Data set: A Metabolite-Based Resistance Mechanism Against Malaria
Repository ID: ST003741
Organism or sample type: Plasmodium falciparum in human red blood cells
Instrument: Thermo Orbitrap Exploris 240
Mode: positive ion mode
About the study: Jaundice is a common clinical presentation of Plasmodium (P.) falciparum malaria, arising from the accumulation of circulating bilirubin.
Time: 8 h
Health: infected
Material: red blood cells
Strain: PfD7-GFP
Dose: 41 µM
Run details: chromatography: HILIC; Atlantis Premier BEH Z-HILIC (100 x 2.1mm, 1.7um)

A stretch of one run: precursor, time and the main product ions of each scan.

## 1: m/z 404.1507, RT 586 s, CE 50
145.871 260
165.892 261
239.107 999
268.865 264

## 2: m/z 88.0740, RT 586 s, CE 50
43.018 301
47.955 153
70.065 721
71.014 145
88.076 999

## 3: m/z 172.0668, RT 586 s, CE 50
52.935 730
67.054 813
68.089 668
77.027 999
82.950 860
149.153 734

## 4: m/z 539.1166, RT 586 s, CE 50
128.095 155
137.856 48
255.984 49
270.973 77
297.968 50
299.007 52
301.019 999
539.115 153

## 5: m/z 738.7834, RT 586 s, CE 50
157.133 42
158.137 11
261.088 999
262.091 368
263.084 135

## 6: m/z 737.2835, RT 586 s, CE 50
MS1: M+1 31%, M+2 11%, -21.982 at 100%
157.133 38
261.088 999

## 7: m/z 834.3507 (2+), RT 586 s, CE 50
178.510 109
239.106 999
386.943 112

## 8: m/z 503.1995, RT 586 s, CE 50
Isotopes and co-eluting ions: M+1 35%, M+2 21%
84.081 66
112.099 80
114.072 78
239.106 404
247.092 999
263.085 117
265.101 62

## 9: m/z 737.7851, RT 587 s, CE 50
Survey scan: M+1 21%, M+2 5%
157.133 41
261.088 999
262.091 59

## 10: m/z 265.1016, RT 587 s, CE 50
52.772 54
85.795 62
114.072 171
138.413 46
152.507 51
196.901 53
247.092 999

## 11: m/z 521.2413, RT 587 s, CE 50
55.946 76
55.957 65
129.157 71
197.251 63
198.217 77
241.202 71
283.070 999
300.297 71
486.044 85

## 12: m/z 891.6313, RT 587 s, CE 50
116.868 990
280.838 913
297.829 999

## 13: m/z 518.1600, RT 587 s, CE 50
67.824 666
98.305 593
108.834 579
143.223 896
170.445 683
268.665 607
279.060 675
280.063 999
503.193 641

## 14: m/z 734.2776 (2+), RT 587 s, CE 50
228.428 450
239.107 999
277.053 414
362.853 550
363.896 435
515.148 464

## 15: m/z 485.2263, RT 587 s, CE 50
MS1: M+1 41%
118.214 160
124.640 163
227.359 168
239.106 999
247.130 214

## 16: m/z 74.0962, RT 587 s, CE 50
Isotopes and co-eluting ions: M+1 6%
46.065 118
74.096 999

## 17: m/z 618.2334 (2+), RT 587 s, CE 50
161.643 245
198.464 281
261.089 999
840.730 303
851.059 249

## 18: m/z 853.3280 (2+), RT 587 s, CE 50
188.180 305
239.106 999
392.401 286
1204.648 389

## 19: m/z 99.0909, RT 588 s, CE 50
49.806 921
50.131 894
58.408 999
70.456 972
75.246 957

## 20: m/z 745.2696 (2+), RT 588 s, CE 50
167.437 363
168.956 312
186.405 304
198.246 383
200.381 310
211.715 378
228.430 447
243.821 358
261.088 999
277.061 521
295.222 346

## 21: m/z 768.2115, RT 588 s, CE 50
80.873 571
132.167 540
292.026 999
312.206 515
668.742 702

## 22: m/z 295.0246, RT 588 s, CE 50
51.287 97
59.228 107
65.650 105
71.351 92
150.438 94
152.042 106
295.025 999

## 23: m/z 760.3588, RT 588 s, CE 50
239.107 130
247.734 62
261.088 139
283.070 999
283.107 95
284.073 546

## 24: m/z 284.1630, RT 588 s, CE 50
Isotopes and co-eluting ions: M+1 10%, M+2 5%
54.918 495
59.964 531
73.020 598
81.057 488
120.051 523
131.118 479
152.973 557
153.896 451
241.104 999

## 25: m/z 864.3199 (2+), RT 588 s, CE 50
212.356 587
244.807 663
261.088 877
277.063 999
316.091 670
356.764 635
447.844 602
1260.706 674

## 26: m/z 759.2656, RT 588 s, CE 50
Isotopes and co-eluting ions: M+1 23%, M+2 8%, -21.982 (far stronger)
111.068 11
150.815 11
197.828 11
261.087 82
261.161 12
283.028 24
283.070 999
403.054 13

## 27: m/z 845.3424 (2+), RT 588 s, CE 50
171.796 713
176.334 762
280.821 739
355.205 999
543.409 806
1672.867 864

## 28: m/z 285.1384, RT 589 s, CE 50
88.076 223
131.118 277
222.788 158
226.811 189
239.108 170
240.108 864
241.101 999

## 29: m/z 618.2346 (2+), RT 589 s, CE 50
183.663 859
201.156 647
323.488 690
501.131 999
560.167 969
732.940 865

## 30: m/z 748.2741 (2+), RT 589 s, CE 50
162.778 319
261.088 799
283.070 999
286.597 327
999.695 358

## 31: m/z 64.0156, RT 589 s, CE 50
44.793 771
48.908 952
52.185 999

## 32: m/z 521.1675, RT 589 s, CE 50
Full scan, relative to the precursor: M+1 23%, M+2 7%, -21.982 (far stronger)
78.108 24
93.955 24
261.087 57
283.029 31
283.037 18
283.070 999
360.924 24

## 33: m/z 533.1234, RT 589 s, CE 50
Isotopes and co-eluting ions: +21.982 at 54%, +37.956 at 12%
58.863 60
67.853 66
94.710 80
107.252 61
144.618 74
295.028 95
296.023 999
430.440 73

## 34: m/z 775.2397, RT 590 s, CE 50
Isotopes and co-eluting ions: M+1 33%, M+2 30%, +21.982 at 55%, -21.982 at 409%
115.119 275
299.044 999

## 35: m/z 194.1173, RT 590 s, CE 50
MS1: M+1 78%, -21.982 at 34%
58.065 304
100.887 93
107.049 338
135.044 999
194.118 545

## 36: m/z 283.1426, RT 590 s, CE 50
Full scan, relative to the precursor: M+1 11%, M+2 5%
79.031 63
131.118 164
152.038 98
155.145 74
175.904 66
186.839 76
223.904 72
239.106 999
240.108 362

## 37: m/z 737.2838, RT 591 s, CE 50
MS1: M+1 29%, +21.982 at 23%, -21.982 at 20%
84.037 388
94.513 378
175.847 420
205.507 454
261.089 999

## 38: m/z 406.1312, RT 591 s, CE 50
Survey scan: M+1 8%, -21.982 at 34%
60.366 231
147.915 215
230.531 228
261.652 252
305.080 283
406.132 999

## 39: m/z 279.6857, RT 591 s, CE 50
58.065 618
70.065 760
84.081 691
109.943 493
157.153 533
183.150 542
193.074 470
206.152 999

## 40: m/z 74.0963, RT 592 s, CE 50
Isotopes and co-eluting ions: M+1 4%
46.065 108
74.096 999

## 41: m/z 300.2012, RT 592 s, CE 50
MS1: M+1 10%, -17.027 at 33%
56.038 865
61.474 879
70.245 999
76.461 861
100.701 946
107.288 958
139.913 817
151.270 979

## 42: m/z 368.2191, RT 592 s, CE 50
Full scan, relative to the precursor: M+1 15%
109.000 888
153.021 940
178.935 855
237.231 999

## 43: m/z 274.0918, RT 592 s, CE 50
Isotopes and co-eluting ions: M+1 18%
55.846 999
59.824 715
68.940 764
97.028 878
117.820 898
136.477 786

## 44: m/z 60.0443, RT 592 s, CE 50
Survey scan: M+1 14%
42.034 31
43.018 382
51.009 12
60.044 999

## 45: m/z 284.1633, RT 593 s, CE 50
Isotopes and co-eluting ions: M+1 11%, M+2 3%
60.343 490
94.522 403
109.193 408
239.106 999

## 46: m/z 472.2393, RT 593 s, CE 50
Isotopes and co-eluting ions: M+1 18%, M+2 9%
55.147 394
84.081 494
86.097 999
278.009 351

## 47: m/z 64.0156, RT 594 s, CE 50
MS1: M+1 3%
41.068 967
41.719 999

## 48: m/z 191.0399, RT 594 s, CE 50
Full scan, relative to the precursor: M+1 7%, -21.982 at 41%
76.910 141
105.963 159
173.030 154
191.041 999

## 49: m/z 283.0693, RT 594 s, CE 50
89.060 261
103.084 168
124.008 177
131.118 203
235.268 183
239.106 999
283.070 811

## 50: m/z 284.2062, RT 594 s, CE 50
55.953 860
82.888 882
179.168 842
239.108 999
261.010 890

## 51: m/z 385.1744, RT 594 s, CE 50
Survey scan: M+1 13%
77.287 268
81.703 275
90.966 286
130.049 345
239.106 999
